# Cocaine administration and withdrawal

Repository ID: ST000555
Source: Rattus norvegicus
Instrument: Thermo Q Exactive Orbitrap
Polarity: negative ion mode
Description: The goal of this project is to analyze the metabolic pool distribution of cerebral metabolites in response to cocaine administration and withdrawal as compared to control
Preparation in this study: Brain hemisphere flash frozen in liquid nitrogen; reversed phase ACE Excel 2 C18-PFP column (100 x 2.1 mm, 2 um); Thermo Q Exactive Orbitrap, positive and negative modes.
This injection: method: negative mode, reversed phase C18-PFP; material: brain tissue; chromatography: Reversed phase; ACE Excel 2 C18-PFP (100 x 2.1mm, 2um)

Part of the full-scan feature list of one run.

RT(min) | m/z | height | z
5.58 | 761.7 | 2.3e4 | -
5.58 | 473.3 | 2.2e4 | -
5.58 | 398.3 | 2.1e4 | -
5.58 | 934.8 | 2.0e4 | -
5.58 | 401.2 | 2.0e4 | -
5.58 | 880.3 | 1.8e4 | -
5.58 | 352.4 | 1.7e4 | -
5.58 | 932.0 | 1.6e4 | -
5.58 | 293.3 | 1.6e4 | -
5.58 | 820.8 | 1.6e4 | -
5.58 | 952.4 | 1.5e4 | -
5.58 | 879.4 | 1.5e4 | -
5.58 | 627.5 | 1.3e4 | 1
5.58 | 596.5 | 1.3e4 | -
5.58 | 605.7 | 1.2e4 | -
5.58 | 536.3 | 1.2e4 | -
5.58 | 406.6 | 1.2e4 | -
5.58 | 656.3 | 1.1e4 | -
5.58 | 838.5 | 9.9e3 | -
5.58 | 764.5 | 9.1e3 | -
5.58 | 527.4 | 8.9e3 | -
5.58 | 367.4 | 8.6e3 | -
5.58 | 378.2 | 8.2e3 | -
5.58 | 197.0 | 7.6e3 | -
5.58 | 482.5 | 7.5e3 | -
5.58 | 757.5 | 7.2e3 | -
5.58 | 995.8 | 6.5e3 | -
5.58 | 217.0 | 5.7e3 | -
5.59 | 416.4 | 3.4e4 | -
5.59 | 958.4 | 3.1e4 | -
5.59 | 409.3 | 2.9e4 | -
5.59 | 904.6 | 2.7e4 | -
5.59 | 913.9 | 2.2e4 | -
5.59 | 762.5 | 2.0e4 | 1
5.59 | 962.1 | 1.9e4 | -
5.59 | 460.4 | 1.9e4 | -
5.59 | 715.5 | 1.7e4 | -
5.59 | 225.2 | 1.6e4 | -
5.59 | 339.4 | 1.5e4 | -
5.59 | 600.5 | 1.4e4 | -
5.59 | 951.5 | 1.0e4 | -
5.59 | 845.3 | 1.0e4 | -
5.59 | 842.7 | 9.0e3 | -
5.59 | 771.6 | 9.0e3 | -
5.59 | 181.0 | 8.3e3 | -
5.59 | 432.5 | 7.4e3 | -
5.59 | 493.0 | 7.1e3 | -
5.59 | 313.3 | 7.1e3 | -
5.59 | 800.5 | 6.3e3 | -
5.59 | 748.1 | 5.8e3 | -
5.59 | 163.2 | 5.5e3 | -
5.59 | 550.6 | 5.5e3 | -
5.59 | 155.1 | 5.2e3 | -
5.59 | 711.5 | 4.9e3 | -
5.59 | 898.1 | 3.2e4 | -
5.59 | 649.7 | 2.8e4 | -
5.59 | 846.6 | 2.5e4 | -
5.59 | 910.1 | 2.4e4 | -
5.59 | 561.7 | 1.9e4 | 1
5.59 | 907.9 | 1.3e4 | -
5.59 | 348.4 | 1.2e4 | -
5.59 | 745.5 | 1.1e4 | -
5.59 | 159.1 | 1.1e4 | -
5.59 | 519.5 | 1.0e4 | -
5.59 | 396.4 | 9.3e3 | -
5.59 | 708.4 | 9.2e3 | -
5.59 | 680.9 | 7.7e3 | -
5.59 | 787.6 | 6.9e3 | -
5.59 | 235.3 | 5.3e3 | -
5.60 | 615.0 | 3.3e4 | -
5.60 | 353.4 | 2.8e4 | -
5.60 | 604.6 | 2.3e4 | -
5.60 | 718.6 | 1.9e4 | -
5.60 | 199.2 | 1.6e4 | -
5.60 | 807.7 | 1.4e4 | -
5.60 | 595.4 | 1.4e4 | -
5.60 | 917.4 | 1.3e4 | -
5.60 | 964.9 | 1.3e4 | -
5.60 | 95.0 | 1.2e4 | -
5.60 | 185.1 | 1.2e4 | -
5.60 | 675.6 | 1.1e4 | -
5.60 | 732.5 | 7.3e3 | -
5.61 | 367.0 | 3.4e4 | 1
5.61 | 688.6 | 2.5e4 | -
5.61 | 686.7 | 2.4e4 | -
5.61 | 381.2 | 2.2e4 | -
5.61 | 883.7 | 2.1e4 | -
5.61 | 395.5 | 1.8e4 | -
5.61 | 629.2 | 1.6e4 | -
5.61 | 663.8 | 1.6e4 | -
5.61 | 825.7 | 1.5e4 | -
5.61 | 384.5 | 1.4e4 | -
5.61 | 791.4 | 1.4e4 | -
5.61 | 919.3 | 1.3e4 | -
5.61 | 424.8 | 1.3e4 | 1
5.61 | 676.6 | 1.2e4 | -
5.61 | 549.7 | 1.1e4 | -
5.61 | 589.5 | 9.6e3 | -
5.61 | 370.5 | 8.2e3 | -
5.61 | 938.9 | 7.2e3 | -
5.61 | 731.5 | 7.2e3 | -
5.61 | 453.3 | 7.1e3 | -
5.61 | 323.4 | 6.8e3 | -
5.61 | 158.0 | 6.3e3 | -
5.61 | 109.1 | 5.7e3 | -
5.61 | 340.4 | 5.3e3 | -
5.61 | 954.1 | 1.9e4 | -
5.61 | 926.4 | 1.9e4 | -
5.61 | 797.9 | 1.5e4 | -
5.61 | 843.7 | 1.3e4 | -
5.61 | 988.0 | 1.3e4 | -
5.61 | 685.5 | 1.1e4 | -
5.61 | 423.5 | 9.4e3 | -
5.61 | 524.4 | 9.3e3 | -
5.61 | 736.5 | 8.0e3 | -
5.61 | 687.3 | 7.5e3 | -
5.61 | 670.7 | 7.1e3 | -
5.61 | 383.4 | 5.1e3 | -
5.61 | 119.1 | 4.9e3 | -
5.62 | 658.8 | 2.4e4 | -
5.62 | 728.8 | 2.2e4 | -
5.62 | 578.1 | 1.9e4 | 1
5.62 | 939.6 | 1.7e4 | 1
5.62 | 591.9 | 1.6e4 | 1
5.62 | 324.3 | 1.3e4 | -
5.62 | 931.4 | 1.3e4 | -
5.62 | 947.8 | 6.0e3 | -
5.63 | 945.7 | 1.5e4 | -
5.63 | 665.7 | 1.5e4 | -
5.63 | 923.8 | 1.4e4 | -
5.63 | 871.3 | 1.3e4 | -
5.63 | 974.9 | 1.3e4 | -
5.63 | 967.0 | 1.1e4 | -
5.63 | 826.5 | 1.1e4 | -
5.63 | 993.9 | 1.1e4 | -
5.63 | 986.4 | 9.1e3 | -
5.63 | 437.3 | 7.4e3 | -
5.63 | 704.5 | 6.9e3 | -
5.64 | 980.0 | 1.7e4 | -
5.64 | 924.2 | 1.7e4 | -
5.64 | 909.2 | 9.3e3 | -
5.64 | 944.3 | 9.2e3 | -
5.64 | 740.7 | 8.5e3 | -
5.64 | 972.8 | 6.9e3 | -
5.64 | 828.7 | 5.5e3 | -
5.64 | 413.3 | 5.5e3 | -
5.64 | 959.1 | 3.5e4 | -
5.64 | 392.8 | 2.9e4 | 1
5.64 | 360.5 | 1.9e4 | -
5.64 | 883.4 | 1.6e4 | -
5.64 | 923.2 | 1.0e4 | -
5.64 | 354.5 | 9.2e3 | -
5.64 | 819.6 | 7.3e3 | -
5.64 | 882.5 | 6.8e3 | -
5.64 | 985.0 | 6.7e3 | -
5.64 | 824.7 | 6.4e3 | -
5.64 | 988.7 | 5.1e3 | -
5.65 | 363.2 | 3.1e4 | -
5.65 | 978.4 | 2.6e4 | -
5.65 | 415.1 | 2.6e4 | -
5.65 | 912.3 | 2.5e4 | 1
5.65 | 392.2 | 2.5e4 | -
5.65 | 219.2 | 2.3e4 | 1
5.65 | 257.3 | 1.9e4 | -
5.65 | 982.1 | 1.7e4 | -
5.65 | 856.8 | 1.7e4 | -
5.65 | 355.2 | 1.5e4 | -
5.65 | 275.3 | 1.4e4 | -
5.65 | 455.4 | 8.6e3 | -
5.65 | 816.0 | 6.8e3 | -
5.65 | 624.4 | 6.4e3 | -
5.65 | 406.2 | 6.1e3 | -
5.65 | 713.8 | 5.5e3 | -
5.66 | 930.4 | 2.1e4 | -
5.66 | 809.4 | 1.9e4 | -
5.66 | 364.3 | 1.3e4 | -
5.66 | 938.4 | 1.3e4 | -
5.66 | 967.3 | 1.1e4 | -
5.66 | 885.1 | 1.1e4 | -
5.66 | 391.3 | 8.1e3 | -
5.66 | 743.4 | 7.8e3 | -
5.66 | 984.6 | 5.5e3 | -
5.66 | 770.4 | 5.3e3 | -
5.66 | 395.1 | 5.2e3 | -
5.66 | 797.0 | 2.5e4 | -
5.66 | 295.3 | 2.2e4 | -
5.66 | 956.0 | 2.1e4 | -
5.66 | 993.1 | 1.6e4 | -
5.66 | 925.4 | 1.3e4 | -
5.66 | 854.7 | 1.3e4 | -
5.66 | 855.6 | 1.3e4 | -
5.66 | 822.8 | 1.3e4 | -
5.66 | 604.0 | 1.2e4 | -
5.66 | 918.3 | 1.1e4 | -
5.66 | 637.9 | 8.5e3 | -
5.66 | 151.1 | 7.1e3 | -
5.66 | 289.3 | 6.3e3 | -
5.66 | 707.7 | 5.0e3 | -
5.66 | 798.8 | 5.0e3 | -
5.66 | 357.7 | 5.0e3 | -
